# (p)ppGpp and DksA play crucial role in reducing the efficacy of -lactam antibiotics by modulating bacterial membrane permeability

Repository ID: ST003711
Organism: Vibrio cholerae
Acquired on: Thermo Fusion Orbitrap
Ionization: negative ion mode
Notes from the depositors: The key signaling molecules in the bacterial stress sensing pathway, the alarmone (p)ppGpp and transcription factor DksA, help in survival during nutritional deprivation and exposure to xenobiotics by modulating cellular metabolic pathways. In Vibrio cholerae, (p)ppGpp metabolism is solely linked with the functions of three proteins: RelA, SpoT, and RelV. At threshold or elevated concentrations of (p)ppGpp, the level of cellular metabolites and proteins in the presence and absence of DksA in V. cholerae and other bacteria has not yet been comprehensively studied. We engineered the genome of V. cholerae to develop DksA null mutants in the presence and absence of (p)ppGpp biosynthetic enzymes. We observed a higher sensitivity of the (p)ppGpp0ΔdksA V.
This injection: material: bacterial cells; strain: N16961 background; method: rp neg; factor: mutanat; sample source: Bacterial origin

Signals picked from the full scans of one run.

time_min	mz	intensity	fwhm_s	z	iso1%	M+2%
1.76	192.990	3.3e4	11	-	-	-
1.76	325.959	3.2e4	11	-	-	-
1.76	229.874	3.0e4	76	-	-	-
1.76	287.996	3.0e4	11	-	-	-
1.76	264.074	2.7e4	9	-	-	-
1.76	260.977	2.6e4	9	-	-	-
1.76	171.008	2.4e4	9	-	-	-
1.76	272.958	2.0e4	11	-	-	-
1.76	286.056	1.9e4	9	-	-	-
1.76	234.956	1.9e4	11	-	-	-
1.76	236.957	1.5e4	12	-	-	-
1.76	302.944	1.4e4	11	-	-	-
1.76	415.929	1.4e4	11	-	-	-
1.76	292.988	1.3e4	11	-	-	-
1.76	288.877	1.1e4	11	-	-	-
1.76	185.994	1.0e4	12	-	-	-
1.76	194.987	1.0e4	11	-	-	-
1.76	323.900	9.4e3	138	-	-	-
1.76	304.987	9.1e3	9	-	-	-
1.76	293.052	8.9e3	7	-	-	-
1.76	316.999	8.8e3	9	-	-	-
1.76	304.944	8.3e3	12	-	-	-
1.76	348.949	7.8e3	11	-	-	-
1.76	173.005	7.8e3	9	-	-	-
1.76	282.962	7.4e3	9	-	-	-
1.76	354.043	7.4e3	7	-	-	-
1.76	321.965	7.2e3	9	-	-	-
1.76	264.989	7.1e3	11	-	-	-
1.76	289.886	6.5e3	60	-	-	-
1.76	269.925	6.4e3	7	-	-	-
1.76	327.859	5.9e3	74	-	-	-
1.76	231.944	5.1e3	46	-	-	-
1.76	307.896	5.1e3	64	-	-	-
1.76	372.931	4.9e3	7	-	-	-
1.76	370.931	4.1e3	7	-	-	-
1.76	222.063	3.9e3	11	-	-	-
1.79	213.013	2.6e4	12	-	-	-
1.79	275.880	2.2e4	172	-	-	-
1.79	173.009	1.8e4	16	-	-	-
1.79	118.927	1.4e4	168	-	-	-
1.79	220.147	1.0e4	177	-	-	-
1.79	290.874	8.8e3	11	-	-	-
1.79	322.940	8.2e3	11	-	-	-
1.79	269.907	5.5e3	60	-	-	-
1.79	238.952	5.5e3	9	-	-	-
1.79	292.870	4.6e3	34	-	-	-
1.79	171.103	4.5e3	30	-	-	-
1.79	204.016	3.5e3	9	-	-	-
1.79	262.015	3.4e3	9	-	-	-
1.82	243.099	3.5e4	21	-	-	-
1.82	262.930	4.1e3	16	-	-	-
1.82	617.225	3.2e3	39	-	-	-
1.85	315.834	1.4e4	50	-	-	-
1.85	288.120	1.0e4	11	-	-	-
1.85	146.961	9.8e3	12	-	-	-
1.85	223.963	6.6e3	168	-	-	-
1.85	231.099	5.7e3	9	-	-	-
1.85	150.042	5.2e3	14	-	-	-
1.88	160.061	1.9e4	12	-	-	-
1.88	248.983	1.5e4	11	-	-	-
1.88	276.978	1.2e4	12	-	-	-
1.88	356.831	9.7e3	67	-	-	-
1.88	295.904	8.6e3	32	-	-	-
1.88	262.935	6.5e3	11	-	-	-
1.88	212.981	6.2e3	9	-	-	-
1.88	373.919	6.0e3	7	-	-	-
1.88	372.070	6.0e3	16	-	-	-
1.88	270.965	5.3e3	7	-	-	-
1.91	277.842	3.8e4	9	-	-	-
1.91	172.962	3.6e4	11	-	-	-
1.91	252.997	3.5e4	9	-	-	-
1.91	231.015	3.3e4	9	-	-	-
1.91	277.937	2.9e4	11	-	-	-
1.91	335.857	2.8e4	11	-	-	-
1.91	250.979	2.5e4	11	-	-	-
1.91	161.009	2.3e4	11	-	-	-
1.91	327.914	2.1e4	11	-	-	-
1.91	296.915	2.0e4	9	-	-	-
1.91	244.962	1.8e4	11	-	-	-
1.91	337.854	1.7e4	9	-	-	-
1.91	272.961	1.5e4	9	-	-	-
1.91	355.914	1.4e4	9	-	-	-
1.91	279.839	1.3e4	9	-	-	-
1.91	214.929	1.3e4	9	-	-	-
1.91	133.050	1.1e4	11	-	-	-
1.91	174.959	1.1e4	9	-	-	-
1.91	301.938	1.0e4	9	-	-	-
1.91	322.922	9.7e3	9	-	-	-
1.91	320.984	9.5e3	7	-	-	-
1.91	260.934	8.4e3	11	-	-	-
1.91	326.961	8.2e3	11	-	-	-
1.91	287.871	8.2e3	9	-	-	-
1.91	204.973	8.1e3	9	-	-	-
1.91	345.885	8.0e3	11	-	-	-
1.91	136.863	7.9e3	11	-	-	-
1.91	267.895	6.6e3	9	-	-	-
1.91	267.969	6.4e3	11	-	-	-
1.91	309.909	6.3e3	9	-	-	-
1.91	234.953	6.0e3	9	-	-	-
1.91	340.947	5.6e3	19	-	-	-
1.91	254.922	4.9e3	9	-	-	-
1.91	289.951	4.9e3	7	-	-	-
1.91	328.922	4.2e3	9	-	-	-
1.91	274.859	3.7e3	37	-	-	-
1.94	159.030	1.5e4	19	-	-	-
1.94	285.874	1.2e4	12	-	-	-
1.94	395.901	8.4e3	12	-	-	-
1.94	298.910	7.3e3	7	-	-	-
1.94	377.896	7.3e3	9	-	-	-
1.94	115.015	5.9e3	55	-	-	-
1.94	312.949	5.6e3	9	-	-	-
1.94	367.907	5.6e3	34	-	-	-
1.94	216.929	5.5e3	7	-	-	-
1.94	118.933	5.5e3	71	-	-	-
1.94	196.944	5.5e3	57	-	-	-
1.94	311.852	5.0e3	41	-	-	-
1.94	376.854	4.5e3	12	-	-	-
1.97	297.901	4.8e3	53	-	-	-
1.97	240.950	4.2e3	9	-	-	-
2.00	375.844	7.3e3	41	-	-	-
2.00	91.235	5.7e3	23	-	-	-
2.00	377.844	4.4e3	32	-	-	-
2.00	220.845	3.1e3	18	-	-	-
2.03	303.914	3.3e4	129	-	-	-
2.03	137.036	3.1e4	11	-	-	-
2.03	164.947	1.3e4	158	-	-	-
2.03	215.104	9.2e3	23	-	-	-
2.03	123.946	8.6e3	50	-	-	-
2.03	159.879	6.6e3	69	-	-	-
2.03	169.834	5.5e3	23	-	-	-
2.03	334.880	3.8e3	11	-	-	-
2.03	343.894	3.4e3	32	-	-	-
2.03	160.844	3.4e3	19	-	-	-
2.03	301.918	3.3e3	12	-	-	-
2.03	322.887	2.8e3	37	-	-	-
2.06	132.868	3.2e4	21	-	-	-
2.06	128.959	2.4e4	163	-	-	-
2.06	134.865	2.2e4	122	-	-	-
2.06	256.893	1.2e4	71	-	-	-
2.06	292.909	1.0e4	42	-	-	-
2.06	119.907	9.0e3	28	-	-	-
2.06	162.893	7.4e3	53	-	-	-
2.06	488.829	6.1e3	55	-	-	-
2.06	159.887	4.9e3	18	-	-	-
2.06	164.058	4.7e3	7	-	-	-
2.06	443.831	3.3e3	14	-	-	-
2.06	164.035	3.2e3	11	-	-	-
2.09	257.914	2.7e4	168	-	-	-
2.09	226.909	1.4e4	53	-	-	-
2.09	267.999	1.1e4	9	-	-	-
2.09	140.986	9.4e3	182	-	-	-
2.09	314.005	9.0e3	9	-	-	-
2.09	194.856	6.2e3	25	-	-	-
2.09	173.549	5.8e3	12	-	-	-
2.09	179.981	5.7e3	165	-	-	-
2.09	396.891	5.4e3	23	-	-	-
2.09	213.873	5.4e3	12	-	-	-
2.09	214.893	5.4e3	65	-	-	-
2.09	460.856	4.2e3	18	-	-	-
2.09	330.899	4.1e3	12	-	-	-
2.09	309.870	4.0e3	28	-	-	-
2.09	327.877	4.0e3	21	-	-	-
2.09	291.865	3.9e3	30	-	-	-
2.09	165.894	3.8e3	18	-	-	-
2.09	343.906	3.8e3	9	-	-	-
2.09	247.893	3.6e3	23	-	-	-
2.09	297.862	3.6e3	23	-	-	-
2.09	170.944	3.4e3	21	-	-	-
2.12	352.854	3.3e4	85	-	-	-
2.12	245.895	2.7e4	32	-	-	-
2.12	187.874	1.2e4	30	-	-	-
2.12	129.936	1.0e4	120	-	-	-
2.12	215.018	7.4e3	9	-	-	-
2.12	182.919	6.3e3	71	-	-	-
2.12	218.876	4.2e3	27	-	-	-
2.12	155.071	3.8e3	12	-	-	-
2.12	170.046	3.2e3	11	-	-	-
2.12	158.847	2.3e3	18	-	-	-
2.15	88.004	1.2e4	188	-	-	-
2.15	237.930	1.1e4	129	-	-	-
2.15	197.852	4.6e3	30	-	-	-
2.15	278.853	4.2e3	27	-	-	-
2.15	244.986	3.3e3	18	-	-	-
2.15	212.885	3.3e3	35	-	-	-
2.18	311.924	1.6e4	9	-	-	-
2.18	233.947	1.4e4	11	-	-	-
2.18	216.880	1.3e4	35	-	-	-
2.18	243.881	1.2e4	7	-	-	-
2.18	329.929	1.2e4	7	-	-	-
2.18	223.979	8.8e3	7	-	-	-
2.18	397.917	7.7e3	7	-	-	-
2.18	257.948	7.6e3	9	-	-	-
2.18	204.993	7.5e3	11	-	-	-
2.18	281.855	6.6e3	14	-	-	-
2.18	301.896	6.1e3	9	-	-	-
2.18	282.971	4.6e3	7	-	-	-
2.18	155.866	4.0e3	35	-	-	-
2.18	172.098	3.4e3	32	-	-	-
2.18	191.931	3.1e3	19	-	-	-
2.18	228.963	2.8e3	19	-	-	-
